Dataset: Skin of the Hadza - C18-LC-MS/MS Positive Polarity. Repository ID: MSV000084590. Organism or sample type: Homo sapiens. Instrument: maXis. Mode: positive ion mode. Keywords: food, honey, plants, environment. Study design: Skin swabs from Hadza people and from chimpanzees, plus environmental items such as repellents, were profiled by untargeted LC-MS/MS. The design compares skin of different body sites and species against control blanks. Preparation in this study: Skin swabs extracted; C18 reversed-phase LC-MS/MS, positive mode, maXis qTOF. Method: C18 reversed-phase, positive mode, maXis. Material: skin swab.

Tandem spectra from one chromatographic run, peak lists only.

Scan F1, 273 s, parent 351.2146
[101.0602, 38] [140.9955, 48] [159.1194, 57] [172.1007, 40] [183.1339, 39] [196.1536, 40] [209.9458, 52] [219.1949, 38] [220.1791, 35] [241.0766, 34] [242.2387, 60] [243.0284, 36] [246.1409, 47] [248.2039, 38] [270.1694, 42] [278.1224, 51] [293.1716, 40] [303.1062, 37] [311.0881, 46] [312.7244, 41] [313.2027, 46] [322.9500, 52] [324.0800, 51] [329.0994, 36] [342.0611, 38] [342.7564, 40] [349.1927, 100] [351.2115, 100]

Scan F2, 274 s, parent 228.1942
[83.0856, 24] [95.0835, 100] [96.0880, 27] [109.0986, 30] [111.0825, 21] [114.0911, 93] [115.0785, 30] [121.1058, 22] [133.1011, 22] [135.0256, 25] [139.0871, 25] [149.9799, 30] [151.1093, 23] [159.0038, 22] [170.9479, 23] [175.1495, 33] [187.1317, 28] [191.1456, 23] [193.1630, 29] [194.1590, 25] [204.9742, 24] [207.1403, 22] [209.1482, 25] [211.1311, 23] [211.1629, 24] [221.0942, 32] [223.0229, 27] [228.1922, 24]

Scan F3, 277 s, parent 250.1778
[95.0852, 32] [100.9923, 62] [109.0263, 8] [133.9699, 33] [136.0700, 71] [137.0733, 40] [169.0870, 47] [176.0470, 46] [178.0762, 41] [181.1457, 12] [187.0207, 28] [191.0252, 29] [193.1276, 32] [197.0570, 35] [201.0372, 38] [204.0819, 32] [206.1263, 26] [209.0300, 35] [210.1217, 8] [214.8223, 4] [228.0576, 34] [232.0744, 25] [233.1083, 29] [250.1746, 100]

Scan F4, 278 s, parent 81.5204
[79.0190, 93] [79.2494, 14] [79.5187, 100] [81.5186, 65]

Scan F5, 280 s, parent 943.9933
[211.1316, 69] [221.0740, 62] [227.1007, 88] [233.0628, 58] [269.0107, 75] [313.0657, 65] [337.1626, 72] [365.1974, 63] [369.0564, 62] [413.1022, 65] [415.1292, 100] [432.2551, 62] [458.1014, 62] [469.7965, 72] [505.1136, 63] [540.1754, 69] [545.0242, 58] [552.2144, 89] [634.0098, 83] [641.7678, 74] [649.5782, 69] [682.9067, 62] [684.0190, 82] [759.4932, 72] [771.1370, 62] [839.7859, 63] [863.2824, 72] [919.5128, 71]

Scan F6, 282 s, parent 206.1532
[97.0808, 80] [111.1142, 53] [123.0898, 50] [133.0623, 53] [141.9769, 43] [147.0436, 65] [147.9467, 57] [149.0733, 47] [151.0681, 39] [164.1621, 9] [183.1553, 72] [185.0978, 62] [191.1020, 82] [192.0376, 46] [195.0663, 100] [195.1136, 34] [197.0094, 43] [197.0959, 34] [204.2067, 7]

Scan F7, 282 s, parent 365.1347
[101.0342, 25] [114.0889, 29] [125.0986, 27] [173.0763, 61] [191.1102, 43] [197.0624, 27] [204.0704, 33] [206.9233, 29] [207.9427, 34] [209.1256, 44] [219.0536, 31] [233.0990, 37] [254.1084, 37] [266.1680, 30] [271.0230, 27] [279.1645, 30] [281.1845, 30] [303.1546, 46] [313.8223, 32] [317.1665, 32] [317.2196, 30] [323.9082, 30] [335.1393, 33] [341.2379, 32] [346.2066, 25] [350.2357, 30] [360.1841, 32] [365.1344, 100]

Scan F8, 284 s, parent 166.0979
[84.9590, 78] [102.9659, 28] [107.0485, 37] [108.0796, 52] [119.0841, 36] [120.0515, 44] [123.0831, 20] [124.0859, 41] [125.9862, 61] [127.0071, 28] [135.0813, 23] [138.1650, 50] [144.0007, 33] [145.0206, 25] [149.0708, 27] [152.0324, 39] [154.0739, 54] [162.0073, 40] [163.0713, 49] [164.2079, 19] [166.0956, 100]

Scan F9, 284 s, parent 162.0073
[97.9682, 76] [105.0340, 77] [125.9874, 82] [138.9889, 86] [139.9825, 67] [140.9601, 45] [144.0001, 91] [145.1164, 50] [148.0410, 100] [152.1501, 56] [162.0090, 53]

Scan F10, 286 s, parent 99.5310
[79.0172, 28] [87.0054, 60] [88.0236, 100] [91.9476, 15] [92.0735, 21] [96.9301, 4] [97.0275, 32]

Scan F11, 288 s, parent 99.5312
[79.0176, 23] [88.0220, 100] [97.0280, 41] [97.9900, 37] [98.0196, 42]

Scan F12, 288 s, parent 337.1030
[114.0897, 41] [133.0832, 25] [136.0746, 23] [141.9890, 16] [149.1342, 25] [151.0414, 17] [152.1013, 19] [154.9985, 21] [161.0617, 19] [162.0042, 18] [171.1357, 19] [178.0524, 19] [189.0984, 18] [206.0294, 18] [234.1143, 20] [235.1345, 25] [244.0682, 17] [296.9766, 16] [297.3707, 17] [316.9935, 19] [317.1422, 24] [321.1842, 23] [328.1664, 17] [331.2240, 29] [335.1894, 20] [335.2211, 26] [335.2927, 17] [337.1057, 100]

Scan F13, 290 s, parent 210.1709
[82.0613, 36] [83.0730, 28] [84.0800, 62] [99.9460, 43] [100.0970, 100] [109.0635, 42] [110.9842, 36] [111.0785, 30] [128.9458, 31] [131.0039, 26] [135.1136, 32] [138.1268, 43] [151.0998, 27] [151.1193, 46] [151.9392, 26] [152.0716, 32] [162.9365, 31] [164.9782, 32] [167.0531, 27] [175.0942, 27] [176.0785, 34] [176.1022, 30] [188.1042, 44] [188.8056, 25] [192.0926, 30] [194.0125, 38] [194.0900, 35] [196.1284, 41]

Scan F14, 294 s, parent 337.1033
[89.0613, 18] [98.0569, 13] [107.0836, 13] [115.0957, 16] [131.0041, 15] [151.1171, 13] [168.0287, 17] [179.0007, 12] [218.1073, 12] [222.0773, 23] [231.0911, 18] [241.0675, 13] [249.0568, 13] [269.1347, 12] [274.9157, 12] [276.0443, 15] [277.1354, 17] [278.0165, 18] [292.0631, 15] [298.1356, 13] [306.0314, 15] [312.1047, 13] [313.2030, 14] [316.1090, 20] [319.2893, 13] [335.2670, 12] [335.3054, 15] [337.1031, 100]

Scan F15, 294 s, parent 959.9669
[143.1093, 46] [155.0578, 68] [181.0467, 52] [335.1469, 48] [369.2246, 51] [411.1206, 41] [460.9016, 51] [467.1329, 40] [487.0868, 47] [493.2536, 54] [542.2939, 42] [559.9409, 43] [580.1046, 58] [670.2113, 58] [714.4045, 46] [739.4745, 48] [784.0493, 64] [818.7289, 64] [828.2855, 42] [837.4314, 49] [842.9869, 45] [849.1807, 66] [869.7203, 42] [874.5114, 60] [910.0481, 59] [931.1188, 53] [957.9916, 100] [959.9559, 43]

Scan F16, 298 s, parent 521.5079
[119.0841, 45] [152.0325, 59] [171.1173, 47] [177.0852, 49] [221.1420, 46] [249.1068, 43] [263.0730, 49] [264.1350, 50] [277.1253, 46] [335.1649, 50] [338.1978, 59] [350.2247, 50] [357.1569, 49] [361.0223, 45] [361.1319, 45] [378.9492, 50] [386.6629, 52] [403.2371, 49] [439.1731, 47] [457.2506, 44] [474.8995, 53] [487.4244, 53] [498.4883, 100] [501.3358, 48] [503.3366, 47] [503.6946, 51] [507.4890, 61] [519.3353, 95]

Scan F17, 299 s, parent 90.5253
[79.0167, 50] [80.0157, 12] [88.0228, 100] [88.0453, 2] [88.0826, 5] [88.9900, 8]

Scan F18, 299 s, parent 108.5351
[88.0192, 59] [98.0490, 35] [98.2952, 21] [98.5126, 100] [106.5331, 37]

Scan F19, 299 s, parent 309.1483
[107.0445, 37] [111.0450, 31] [116.9953, 53] [126.1102, 44] [135.1067, 36] [153.0884, 37] [167.0327, 59] [172.0965, 62] [183.0989, 65] [193.0832, 51] [194.9886, 14] [197.1434, 53] [201.0766, 44] [210.0640, 35] [211.9875, 53] [212.1728, 21] [214.9212, 44] [229.1636, 48] [237.1200, 60] [241.1414, 93] [246.0785, 73] [249.0315, 47] [275.2122, 56] [275.9516, 100] [280.8746, 56] [282.1355, 51] [291.1733, 45] [292.2056, 64]

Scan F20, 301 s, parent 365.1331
[109.1009, 39] [110.0721, 45] [115.9974, 29] [129.0542, 50] [138.0879, 48] [172.1038, 32] [173.0755, 49] [189.0679, 33] [191.0249, 38] [199.1443, 38] [209.2031, 50] [213.1178, 52] [227.0555, 43] [253.0319, 33] [267.1646, 38] [275.0439, 29] [277.1118, 37] [293.9344, 41] [294.1185, 40] [294.2174, 37] [306.1562, 29] [312.1021, 33] [321.1159, 33] [324.1585, 32] [335.1391, 40] [346.1583, 32] [363.1785, 42] [365.1363, 100]

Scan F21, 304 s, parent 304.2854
[114.0955, 48] [115.0809, 54] [119.0496, 40] [121.0997, 38] [131.1272, 47] [179.0381, 41] [184.0987, 31] [188.0883, 46] [189.1122, 47] [191.1078, 45] [192.1367, 100] [193.1389, 36] [207.0480, 39] [223.9481, 36] [224.2398, 38] [240.2351, 38] [248.0885, 35] [250.2539, 56] [256.1732, 41] [262.1004, 40] [268.2612, 55] [269.0763, 44] [269.2654, 35] [278.0533, 33] [286.0602, 32] [286.2718, 34] [287.2137, 38] [304.2815, 98]

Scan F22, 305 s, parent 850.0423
[181.0491, 22] [197.0706, 17] [253.1425, 20] [340.8374, 21] [360.0480, 18] [387.2061, 16] [388.9333, 17] [400.0213, 20] [412.8027, 17] [490.1183, 16] [493.1601, 17] [503.7198, 16] [536.1988, 17] [537.0923, 17] [585.1473, 22] [634.4545, 17] [654.0187, 18] [654.9851, 15] [737.9873, 22] [768.8960, 19] [772.0527, 20] [776.1793, 19] [796.5623, 20] [807.9983, 100] [808.9924, 50] [810.0128, 20] [813.4341, 23] [850.0441, 37]

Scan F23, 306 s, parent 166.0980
[82.0218, 47] [84.9603, 48] [107.0054, 39] [124.0910, 65] [125.0564, 56] [125.0718, 51] [125.9868, 57] [127.0027, 54] [135.0698, 5] [143.9941, 37] [144.0503, 51] [145.0662, 57] [148.0701, 42] [149.0225, 47] [149.0783, 48] [151.1034, 51] [152.0791, 45] [166.0958, 100]

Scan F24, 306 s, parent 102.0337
[79.0177, 92] [82.0254, 11] [84.9618, 18] [88.0235, 100] [91.0271, 3] [96.0980, 13] [97.0280, 67] [98.0274, 19]

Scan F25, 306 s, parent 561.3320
[157.0821, 54] [172.1028, 38] [189.1147, 37] [213.1142, 52] [228.1344, 38] [231.1216, 63] [245.1398, 41] [289.2971, 44] [299.1010, 47] [355.2059, 100] [367.2825, 36] [369.2202, 35] [373.2258, 42] [377.2058, 35] [395.9840, 37] [397.2115, 57] [401.2176, 74] [415.2361, 45] [500.7041, 37] [503.3131, 48] [516.8209, 35] [523.7776, 48] [525.2966, 50] [543.3134, 95] [544.3211, 36] [559.3245, 42] [559.3768, 61] [561.3304, 53]

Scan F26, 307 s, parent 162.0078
[97.9939, 67] [107.0672, 60] [114.9698, 54] [117.0018, 44] [119.9601, 100] [125.9875, 56] [126.9691, 46] [137.9923, 47] [139.9859, 98] [143.9930, 50] [144.9886, 52] [145.0184, 49]

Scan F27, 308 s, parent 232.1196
[87.0410, 32] [88.0437, 20] [88.0717, 22] [98.0256, 3] [148.0874, 20] [167.1025, 20] [169.9882, 24] [172.0975, 100] [173.1288, 23] [174.0666, 30] [191.0090, 21] [191.9610, 17] [202.1216, 30] [214.1181, 21] [215.1288, 27] [216.0776, 31] [217.1076, 33] [230.1887, 18]

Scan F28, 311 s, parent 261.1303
[83.1040, 3] [115.9954, 14] [120.0495, 3] [144.0003, 29] [160.9859, 22] [184.0904, 46] [191.0253, 23] [204.1843, 12] [205.9980, 29] [207.0151, 18] [220.0584, 20] [221.0860, 21] [223.0800, 33] [227.0829, 8] [228.9563, 23] [229.0706, 26] [235.0430, 16] [236.9764, 18] [238.0335, 20] [239.9638, 28] [244.0930, 21] [245.0880, 20] [259.0801, 17] [259.1249, 22] [261.1294, 100]

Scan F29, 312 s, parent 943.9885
[146.0618, 21] [177.0853, 17] [227.1248, 22] [231.0578, 20] [262.1452, 18] [329.1935, 20] [336.1048, 20] [370.8845, 19] [389.9344, 22] [402.2638, 17] [418.9866, 22] [429.0948, 18] [440.8708, 17] [465.7117, 22] [467.2490, 20] [503.1987, 22] [515.1139, 24] [546.0275, 21] [548.1759, 23] [724.8741, 29] [733.2433, 17] [750.9263, 28] [770.0168, 17] [788.7103, 21] [822.2256, 17] [824.1708, 17] [874.7761, 20] [943.9846, 100]

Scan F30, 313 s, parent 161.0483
[96.9360, 54] [97.9939, 34] [98.9745, 44] [101.9497, 69] [125.9898, 48] [127.1170, 55] [128.0288, 52] [139.9809, 77] [141.1255, 43] [142.9785, 33] [143.9931, 31] [147.0389, 100] [149.0662, 60] [152.0374, 52] [153.9976, 66] [155.9777, 24] [156.0472, 26] [159.0769, 48]

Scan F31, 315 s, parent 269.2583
[122.1014, 7] [135.1021, 15] [148.1184, 18] [149.1000, 14] [175.1074, 12] [186.1139, 21] [186.9444, 14] [195.1275, 20] [196.9843, 2] [198.1048, 19] [200.1163, 19] [202.0758, 12] [204.8807, 2] [210.2196, 18] [227.0916, 9] [232.0106, 14] [239.1419, 19] [244.9975, 12] [245.0628, 13] [249.0629, 17] [250.1308, 17] [251.1223, 10] [253.1111, 6] [269.2584, 100]

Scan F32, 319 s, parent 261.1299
[78.9962, 1] [101.9495, 11] [119.9295, 18] [123.1140, 12] [162.1101, 11] [162.1279, 3] [174.9905, 10] [180.0260, 19] [184.0951, 12] [186.9905, 7] [189.9520, 6] [192.9947, 11] [196.9144, 9] [202.1124, 13] [203.0547, 11] [214.9444, 8] [220.1789, 10] [220.9939, 2] [221.0501, 11] [240.1974, 12] [243.2887, 14] [245.9536, 8] [251.1252, 12] [261.1312, 100]

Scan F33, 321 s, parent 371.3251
[101.0223, 10] [143.1069, 10] [171.1148, 9] [175.1171, 13] [181.0307, 8] [197.0737, 8] [199.1333, 9] [211.2415, 14] [222.1899, 10] [226.1221, 9] [248.0882, 8] [253.2220, 9] [255.0984, 12] [268.2612, 100] [269.1966, 10] [269.2675, 13] [279.1049, 13] [293.7133, 16] [296.1718, 8] [322.1682, 15] [323.2075, 14] [328.1805, 8] [334.2157, 8] [335.1693, 11] [355.1272, 9] [356.2221, 11] [369.2613, 15] [369.3315, 12]

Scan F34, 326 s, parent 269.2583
[102.0238, 38] [135.1251, 72] [141.1371, 50] [146.0375, 55] [170.0213, 36] [172.0938, 46] [186.1108, 34] [187.1113, 42] [197.0650, 43] [199.0601, 37] [209.1113, 46] [210.0494, 17] [210.9407, 25] [212.0394, 41] [212.0915, 34] [213.1294, 45] [224.2005, 35] [226.2503, 42] [230.1125, 41] [233.1171, 23] [234.1564, 43] [236.0854, 45] [244.0490, 48] [247.0929, 42] [249.2415, 35] [255.9275, 40] [256.1725, 27] [269.2567, 100]

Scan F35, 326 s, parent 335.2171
[133.1058, 25] [151.0973, 54] [164.1161, 26] [191.0634, 29] [196.1005, 48] [197.0818, 40] [205.9805, 56] [209.1599, 27] [227.8231, 63] [242.1271, 46] [262.0386, 13] [275.1625, 33] [283.0209, 31] [293.2905, 15] [298.9389, 42] [310.9756, 15] [313.6812, 19] [317.0671, 26] [319.2117, 25] [319.2801, 47] [320.2791, 44] [329.0630, 15] [329.9472, 22] [333.1329, 36] [333.1584, 51] [333.1964, 44] [333.3289, 36] [335.2146, 100]

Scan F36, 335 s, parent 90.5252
[78.8974, 24] [79.0177, 63] [88.0232, 100]

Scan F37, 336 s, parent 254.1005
[87.0408, 30] [97.9722, 34] [99.1110, 12] [111.1184, 32] [148.0120, 8] [157.0745, 3] [163.8006, 7] [172.0957, 56] [173.0962, 57] [177.1407, 32] [194.0772, 40] [196.0924, 52] [196.9704, 23] [202.9954, 34] [212.1265, 44] [213.0077, 16] [214.1165, 41] [215.1195, 36] [217.0572, 17] [221.1436, 28] [223.1273, 41] [230.0343, 26] [239.1481, 34] [254.1037, 100]

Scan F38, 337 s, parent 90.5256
[79.0182, 99] [79.3343, 5] [79.5168, 15] [87.5072, 20] [88.0063, 25] [88.0234, 100] [88.4396, 6] [88.5256, 13] [88.5536, 6] [90.5282, 32]

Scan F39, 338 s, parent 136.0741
[81.0707, 10] [83.9745, 6] [94.0703, 11] [97.9902, 9] [112.0259, 11] [118.0677, 14] [136.0742, 100]

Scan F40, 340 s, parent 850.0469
[227.9226, 29] [240.1117, 26] [282.0591, 27] [305.0828, 24] [305.2807, 24] [322.9361, 30] [337.1081, 25] [344.9541, 28] [383.8964, 28] [397.1364, 38] [431.9472, 41] [438.1992, 31] [467.1675, 26] [509.0538, 28] [514.7036, 33] [547.7386, 42] [561.9802, 27] [563.9567, 53] [641.3252, 28] [694.8046, 27] [702.3506, 28] [769.2891, 26] [807.9987, 100] [809.0045, 85] [809.5336, 34] [810.0109, 24] [847.4323, 26] [850.0462, 26]

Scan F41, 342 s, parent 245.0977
[87.0465, 75] [100.0714, 53] [115.1384, 5] [120.9880, 59] [125.0343, 41] [126.9423, 58] [127.1126, 67] [130.0842, 51] [162.0092, 38] [172.0968, 100] [175.1093, 47] [180.0530, 70] [186.0080, 45] [186.1214, 68] [189.0164, 33] [190.9923, 41] [193.1056, 5] [193.9852, 39] [197.0124, 33] [198.1862, 32] [204.0167, 45] [207.1725, 49] [212.1441, 11] [222.9345, 50] [226.1730, 35] [227.1189, 20] [227.1848, 52] [245.0994, 93]

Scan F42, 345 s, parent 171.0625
[89.0707, 35] [90.0774, 21] [126.0500, 16] [128.9844, 38] [149.9413, 31] [154.0790, 37] [171.0638, 100]

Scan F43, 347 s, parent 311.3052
[84.0837, 28] [93.0701, 23] [105.0728, 28] [114.0911, 23] [135.1091, 19] [137.0650, 29] [140.9956, 20] [178.1611, 24] [185.0303, 26] [189.1038, 20] [191.9964, 22] [193.9242, 23] [199.0267, 21] [209.1402, 23] [229.1187, 20] [247.1965, 25] [261.1033, 40] [264.9177, 22] [268.2613, 27] [275.0839, 27] [282.2760, 22] [293.1787, 35] [293.2316, 38] [294.2861, 22] [295.1736, 25] [296.2334, 20] [309.2047, 22] [311.3038, 100]

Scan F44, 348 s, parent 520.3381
[95.0930, 9] [102.0662, 9] [104.1106, 16] [184.0731, 49] [188.1372, 6] [205.1228, 8] [210.0526, 7] [217.1013, 7] [221.1510, 8] [263.2280, 6] [277.0130, 8] [280.2687, 7] [312.2010, 7] [382.2269, 8] [418.2260, 8] [453.7333, 7] [463.6503, 10] [468.3241, 7] [480.7103, 7] [497.1594, 7] [499.0019, 10] [499.9927, 6] [502.3159, 7] [502.5389, 7] [507.9821, 7] [518.3420, 10] [518.7529, 7] [520.3380, 100]

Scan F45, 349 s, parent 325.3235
[89.0632, 47] [121.0996, 31] [130.0637, 34] [138.0297, 41] [138.1302, 32] [141.9652, 32] [142.1477, 34] [143.1117, 29] [181.1217, 29] [193.0945, 34] [207.1410, 40] [214.1201, 71] [261.9007, 27] [265.2090, 30] [268.1083, 32] [285.1191, 33] [285.3004, 38] [286.2920, 33] [298.1734, 29] [302.1242, 27] [303.2795, 41] [306.1567, 32] [307.2465, 31] [308.2964, 28] [323.1826, 29] [323.2755, 31] [323.3170, 41] [325.3215, 100]

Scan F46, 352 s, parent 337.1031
[124.0863, 7] [143.0708, 7] [151.1068, 10] [177.0107, 9] [194.0454, 8] [208.0340, 5] [212.0594, 10] [224.0960, 11] [226.2081, 7] [233.0712, 7] [233.1896, 10] [241.2243, 8] [248.2002, 5] [263.2755, 6] [265.0366, 8] [266.2063, 9] [275.0269, 8] [279.1738, 7] [284.0449, 9] [286.7252, 8] [295.1590, 9] [295.3093, 11] [309.1722, 9] [319.1340, 10] [331.2000, 10] [334.9239, 6] [335.1895, 8] [337.1016, 100]

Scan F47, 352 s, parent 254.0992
[87.0462, 23] [99.0811, 34] [111.1139, 31] [123.1204, 42] [143.1113, 23] [149.1337, 28] [151.1117, 28] [172.0949, 100] [173.0938, 30] [186.1162, 23] [188.0275, 28] [192.1143, 28] [194.0731, 25] [205.0424, 23] [210.2307, 36] [214.1201, 55] [215.1394, 22] [217.1915, 43] [219.1237, 23] [219.2187, 30] [220.0724, 35] [221.1148, 37] [231.0118, 28] [232.1282, 34] [233.0591, 23] [237.2201, 24] [238.1340, 29] [254.0971, 59]

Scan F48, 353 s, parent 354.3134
[97.1002, 52] [101.0440, 51] [131.9726, 81] [141.1085, 48] [145.1041, 50] [159.1190, 79] [199.0430, 48] [251.0713, 44] [254.0952, 58] [259.1753, 56] [285.1249, 57] [289.0967, 53] [294.9629, 50] [296.1005, 57] [306.3331, 61] [309.1849, 67] [311.1891, 49] [313.1000, 49] [318.1474, 47] [319.2796, 70] [331.2156, 48] [331.3038, 83] [332.2005, 48] [333.1978, 67] [336.2861, 56] [336.3176, 59] [340.1289, 60] [354.3136, 100]

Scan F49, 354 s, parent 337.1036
[123.1140, 9] [133.0623, 14] [184.1063, 10] [205.0542, 12] [212.1379, 10] [219.1418, 11] [225.1363, 18] [235.0822, 14] [246.1002, 9] [255.1267, 4] [266.2879, 9] [274.1642, 9] [276.9927, 19] [279.1046, 18] [284.2230, 12] [290.9120, 12] [292.1239, 12] [293.2055, 12] [294.1049, 10] [318.1656, 12] [320.1369, 11] [321.1765, 8] [321.2371, 9] [322.2642, 11] [324.1514, 4] [335.1755, 18] [335.2301, 13] [337.1046, 100]

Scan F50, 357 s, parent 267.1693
[98.9835, 100] [99.0776, 40] [116.9956, 57] [155.0482, 57] [159.1097, 5] [172.0995, 34] [186.1058, 41] [189.0029, 56] [194.8752, 18] [203.0610, 49] [203.0922, 43] [205.1601, 64] [210.1422, 41] [210.1941, 53] [211.1072, 46] [212.9762, 34] [220.0468, 59] [225.0086, 44] [227.0951, 39] [233.1481, 12] [244.1709, 38] [247.2187, 27] [249.1450, 37] [249.1826, 48] [249.9521, 41] [258.1596, 43]

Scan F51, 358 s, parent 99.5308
[77.9959, 44] [87.0020, 58] [88.0063, 66] [88.0220, 100] [97.0258, 48] [98.0190, 60]
